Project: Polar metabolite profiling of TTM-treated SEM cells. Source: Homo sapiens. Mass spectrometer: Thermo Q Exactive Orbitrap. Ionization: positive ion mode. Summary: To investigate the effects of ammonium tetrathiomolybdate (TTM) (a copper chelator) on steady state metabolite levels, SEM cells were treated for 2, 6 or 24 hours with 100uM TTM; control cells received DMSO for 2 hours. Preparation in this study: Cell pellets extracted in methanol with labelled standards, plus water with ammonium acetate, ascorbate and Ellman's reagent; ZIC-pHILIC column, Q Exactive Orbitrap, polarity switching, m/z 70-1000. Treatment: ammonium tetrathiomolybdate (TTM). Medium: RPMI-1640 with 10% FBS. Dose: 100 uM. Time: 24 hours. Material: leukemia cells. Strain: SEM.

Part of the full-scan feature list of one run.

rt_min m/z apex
1.48 84.509 3.6e6
1.48 770.606 2.9e6
1.48 716.561 2.2e6
1.48 718.540 1.9e6
1.48 776.557 1.6e6
1.48 377.264 1.6e6
1.48 84.621 1.5e6
1.48 792.556 1.5e6
1.48 87.624 1.3e6
1.48 81.394 1.3e6
1.48 675.544 1.1e6
1.48 798.601 1.1e6
1.48 840.650 9.2e5
1.50 813.685 1.7e6
1.50 822.637 9.8e5
1.51 434.314 9.4e6
1.51 541.119 1.1e6
1.53 393.287 1.7e7
1.53 376.260 7.4e6
1.53 707.543 1.3e6
1.55 483.065 1.4e6
1.57 315.123 4.0e6
1.57 332.150 2.9e6
1.57 474.011 2.8e6
1.57 530.290 1.9e6
1.57 701.559 1.9e6
1.57 118.065 9.4e5
1.59 149.060 1.4e7
1.59 360.181 3.4e6
1.59 442.038 2.9e6
1.59 311.186 1.7e6
1.61 373.177 8.6e5
1.63 269.175 2.4e6
1.63 524.373 2.0e6
1.63 522.357 1.2e6
1.65 251.165 3.5e6
1.65 163.076 2.0e6
1.65 309.228 1.1e6
1.67 280.137 1.7e6
1.69 264.079 1.4e6
1.74 335.107 3.6e6
1.74 160.043 2.6e6
1.74 393.160 2.4e6
1.74 251.186 1.8e6
1.74 176.071 1.4e6
1.74 496.342 1.2e6
1.74 648.630 1.1e6
1.76 380.165 3.9e6
1.82 226.181 1.2e6
2.05 459.069 1.8e6
2.07 517.123 1.1e6
2.15 360.363 8.9e6
2.26 192.160 4.7e6
2.26 239.149 2.2e6
2.32 153.103 1.2e6
2.32 154.050 8.8e5
2.38 195.123 6.1e6
2.46 332.332 3.6e7
2.53 125.071 4.0e6
2.53 140.035 9.6e5
2.55 198.077 1.5e6
2.59 151.097 2.0e6
2.67 138.055 1.1e6
2.69 221.056 3.1e6
2.69 212.056 1.8e6
2.71 169.098 5.7e6
2.71 187.061 1.7e6
2.77 109.076 9.4e5
2.79 83.061 7.5e6
2.81 155.082 8.5e7
2.81 137.071 7.5e6
2.81 184.061 1.7e6
2.82 324.066 1.3e6
2.82 417.022 1.2e6
2.84 304.300 2.0e7
2.84 79.021 8.3e6
2.84 111.092 1.7e6
2.84 123.056 1.7e6
2.84 475.076 1.1e6
2.84 140.071 1.1e6
2.84 202.181 9.3e5
2.86 179.082 1.1e6
2.94 187.108 9.7e5
2.96 141.066 6.0e6
3.06 126.055 6.5e6
3.11 477.952 3.2e6
3.13 243.113 2.3e6
3.19 139.087 3.2e6
3.19 121.076 2.9e6
3.19 289.092 1.0e6
3.23 185.093 1.9e8
3.23 207.074 1.0e6
3.25 167.082 1.3e7
3.25 149.071 5.9e6
3.25 186.090 1.4e6
3.25 343.131 9.7e5
3.27 120.068 8.6e5
3.29 127.087 6.9e6
3.29 185.101 1.3e6
3.31 221.093 2.2e6
3.31 487.006 1.4e6
3.31 185.086 1.3e6
3.32 239.103 2.0e6
3.34 170.082 2.4e6
3.34 232.155 2.0e6
3.34 257.114 1.3e6
3.34 113.067 1.3e6
3.36 474.011 5.7e6
3.36 228.087 1.6e6
3.38 113.071 1.9e8
3.38 127.087 1.1e7
3.38 95.061 5.5e6
3.38 878.880 2.9e6
3.38 79.021 2.6e6
3.38 461.360 9.9e5
3.40 114.068 1.3e6
3.42 466.909 6.4e6
3.42 873.924 4.5e6
3.42 168.066 2.2e6
3.42 212.056 1.7e6
3.44 450.935 1.6e7
3.44 445.947 1.1e6
3.46 217.071 1.0e6
3.46 523.957 8.8e5
3.48 99.056 1.1e7
3.48 81.045 1.3e6
3.53 445.979 1.5e8
3.53 143.082 1.3e7
3.55 171.077 3.0e7
3.57 410.942 2.6e6
3.57 162.077 2.4e6
3.59 335.107 2.0e6
3.63 153.066 1.9e6
3.75 213.088 1.0e6
3.84 257.077 1.6e6
3.86 157.098 6.8e6
3.86 138.055 2.9e6
3.88 156.066 4.0e6
3.94 174.077 4.7e6
3.99 139.051 1.0e6
4.01 215.103 8.6e6
4.05 143.082 2.0e8
4.05 125.071 1.2e7
4.07 107.061 2.2e6
4.07 144.079 1.6e6
4.07 218.139 9.4e5
4.09 143.087 9.9e5
4.13 251.103 2.1e6
4.13 143.077 8.7e5
4.15 287.124 1.9e6
4.15 295.110 9.4e5
4.22 173.093 4.5e6
4.24 186.077 9.1e6
4.26 117.085 3.2e6
4.26 114.067 1.8e6
4.28 129.066 1.4e7
4.28 111.056 3.7e6
4.36 162.077 2.2e6
4.36 157.061 1.1e6
4.40 129.105 2.3e6
4.40 245.114 1.4e6
4.42 120.081 1.7e6
4.42 220.119 1.6e6
4.42 200.056 9.0e5
4.47 201.088 3.2e7
4.49 122.097 1.4e6
4.51 269.114 2.4e6
4.51 165.066 1.6e6
4.51 187.108 1.2e6
4.55 144.983 1.4e6
4.61 176.114 1.7e7
4.61 129.105 8.4e6
4.61 166.087 6.5e6
4.61 120.081 4.1e6
4.61 175.111 1.4e6
4.67 144.983 1.7e6
4.72 414.007 1.5e8
4.72 809.980 2.4e7
4.72 378.970 1.8e6
4.86 183.077 4.1e6
4.86 256.093 2.2e6
4.88 129.105 5.2e6
4.88 353.117 4.7e6
4.90 197.093 2.7e6
4.90 137.071 2.3e6
4.90 227.103 2.1e6
4.90 398.978 1.5e6
4.90 184.061 1.1e6
4.90 243.098 1.0e6
4.92 144.983 2.8e6
4.92 276.145 2.0e6
4.92 258.098 1.5e6
4.92 275.077 1.3e6
4.92 241.082 1.1e6
4.92 127.051 9.7e5
4.93 294.155 5.4e6
4.93 274.093 1.3e6
4.93 173.085 8.9e5
4.97 173.085 1.3e6
4.97 95.061 8.8e5
4.99 127.087 1.5e6
4.99 491.985 1.0e6
4.99 173.099 9.3e5
5.01 113.071 1.8e7
5.01 214.072 2.1e6
5.03 173.093 1.6e8
5.03 155.082 1.1e7
5.03 137.071 3.0e6
5.03 174.090 1.3e6
5.05 171.077 9.3e6
5.05 216.087 2.1e6
5.05 112.040 2.0e6
5.05 188.092 1.7e6
5.05 130.050 1.4e6
5.07 130.159 1.5e6
5.09 129.066 8.9e6
5.09 104.071 3.4e6
5.09 83.061 2.3e6
5.11 111.056 1.8e7
5.11 230.067 1.4e6
5.11 175.072 1.2e6
5.13 124.087 3.2e6
5.13 215.056 2.0e6
5.13 99.056 1.2e6
5.13 477.952 9.6e5
5.14 132.102 2.3e7
5.14 447.974 2.4e6
5.14 138.116 9.4e5
5.22 141.066 3.3e6
5.24 159.077 3.2e7
5.26 230.114 1.2e6
5.26 86.060 1.0e6
5.28 445.979 1.8e7
5.28 450.935 2.1e6
5.28 225.088 1.6e6
5.28 239.140 9.8e5
5.30 206.103 2.4e6
5.32 204.124 9.0e6
5.32 157.098 1.1e6
5.34 446.983 3.1e6
5.34 158.118 1.1e6
5.36 232.082 2.3e6
5.36 176.092 1.3e6
5.36 284.077 1.3e6
5.38 186.077 8.5e6
5.38 250.093 1.6e6
5.45 174.077 1.8e6
5.45 168.066 1.8e6
5.45 217.119 1.3e6
5.47 143.082 2.4e7
5.47 192.087 2.1e7
5.49 106.087 1.3e6
5.57 187.072 1.9e6
5.57 193.091 1.5e6
5.59 139.120 2.3e7
5.59 86.097 6.7e6
5.61 118.087 3.9e7
5.61 92.111 4.9e6
5.62 120.066 2.4e7
5.62 231.098 1.1e7
5.64 217.083 3.0e6
5.76 102.055 2.0e7
5.80 299.124 2.9e6
5.84 90.067 1.6e6
5.84 317.135 1.4e6
5.86 133.072 9.3e6
5.89 155.054 1.0e6
5.89 209.093 1.0e6
5.91 138.049 3.9e6
5.91 150.059 2.1e6
5.95 156.073 1.2e7
5.95 275.124 2.6e6
5.95 138.077 1.1e6
5.97 102.055 4.1e7
5.97 548.012 2.3e6
5.99 188.071 1.4e6
6.01 90.055 2.0e6
6.03 203.103 6.5e7
6.10 84.045 1.5e6
6.12 102.055 5.0e7
6.12 120.066 4.2e7
6.12 119.082 1.5e6
6.12 223.101 1.4e6
6.12 230.103 1.2e6
6.12 72.045 1.0e6
6.12 516.040 1.0e6
6.18 102.055 4.8e7
6.26 159.077 4.5e7
6.26 141.066 3.3e7
6.26 123.056 3.1e6
6.32 418.963 2.8e6
6.32 814.936 2.5e6
6.32 434.937 8.9e5
6.37 276.109 1.9e6
6.39 234.078 1.0e6
6.47 436.144 9.4e5
6.49 205.105 3.1e6
6.49 145.073 1.8e6
6.55 262.129 1.1e6
6.57 280.140 2.0e6
6.57 198.077 1.9e6
6.57 227.087 1.6e6
6.57 227.103 1.4e6
6.59 139.123 3.5e6
6.59 226.072 3.2e6
6.59 230.067 1.9e6
6.59 286.093 1.6e6
6.59 461.360 1.0e6
6.59 318.130 8.9e5
6.61 260.077 1.1e7
6.61 143.046 1.1e6
6.62 154.050 2.0e7
6.62 149.072 3.3e6
6.62 126.055 2.4e6
6.64 125.035 1.1e6
6.66 168.030 3.4e6
6.66 185.056 3.0e6
6.66 122.024 1.5e6
6.70 139.051 1.2e7
6.70 231.109 3.0e6
6.70 102.128 1.7e6
6.70 161.093 9.9e5
6.70 121.040 9.2e5
6.70 191.103 8.9e5
6.72 183.077 3.1e6
6.72 195.038 8.9e5
6.78 157.061 2.0e7
6.78 150.077 2.4e6
6.78 292.115 1.8e6
6.78 218.114 1.4e6
6.80 140.035 2.1e6
6.86 77.092 1.3e6
6.88 118.087 7.6e6
6.88 124.101 5.3e6
6.88 132.066 2.7e6
6.88 215.103 1.6e6
6.88 277.138 1.0e6
6.89 222.098 1.8e7
6.89 129.066 4.6e6
6.89 246.098 2.7e6
6.89 221.114 9.1e5
6.91 278.124 2.3e6
6.93 244.080 1.9e6
6.93 299.119 9.1e5
6.99 213.088 9.1e6
6.99 169.098 1.8e6
7.09 116.071 1.4e8
7.09 122.085 2.7e7
7.09 70.065 3.2e6
7.09 121.082 1.0e6
7.11 75.076 9.5e5
7.13 116.075 1.1e6
7.16 129.066 3.0e6
7.16 288.120 2.9e6
7.18 173.056 2.1e7
7.18 158.155 4.0e6
7.18 231.109 2.6e6
7.20 146.981 1.4e6
7.20 269.114 8.8e5
7.22 144.983 3.0e6
7.26 230.078 4.7e6
7.26 186.088 1.4e6
7.28 247.093 9.9e6
7.30 290.088 3.0e6
7.36 371.124 2.3e6
7.38 174.085 2.7e6
7.38 136.076 1.5e6
7.38 165.055 1.4e6
7.39 192.109 1.2e7
7.41 217.083 1.7e7
7.41 187.072 9.6e6
7.41 182.082 5.7e6
7.41 145.100 2.7e6
7.41 169.061 2.2e6
7.41 257.078 2.1e6
7.41 337.153 1.1e6
7.47 171.077 9.6e6
7.49 189.088 5.8e7
7.49 153.066 3.7e6
7.49 294.083 2.2e6
7.51 233.114 1.2e6
7.51 122.082 8.8e5
7.57 202.072 1.9e6
7.57 130.050 1.8e6
7.57 225.088 1.3e6
7.59 162.113 1.5e7
7.59 227.103 1.5e6
7.64 274.104 9.4e6
7.64 146.118 7.7e6
7.64 246.109 1.3e6
7.66 230.114 1.5e6
7.68 201.088 7.1e6
7.68 204.087 5.7e6
7.68 229.083 4.8e6
7.68 236.077 1.3e6
7.70 316.104 4.4e6
7.70 278.088 2.4e6
7.70 245.114 9.1e5
7.82 243.098 9.4e6
7.82 261.109 3.1e6
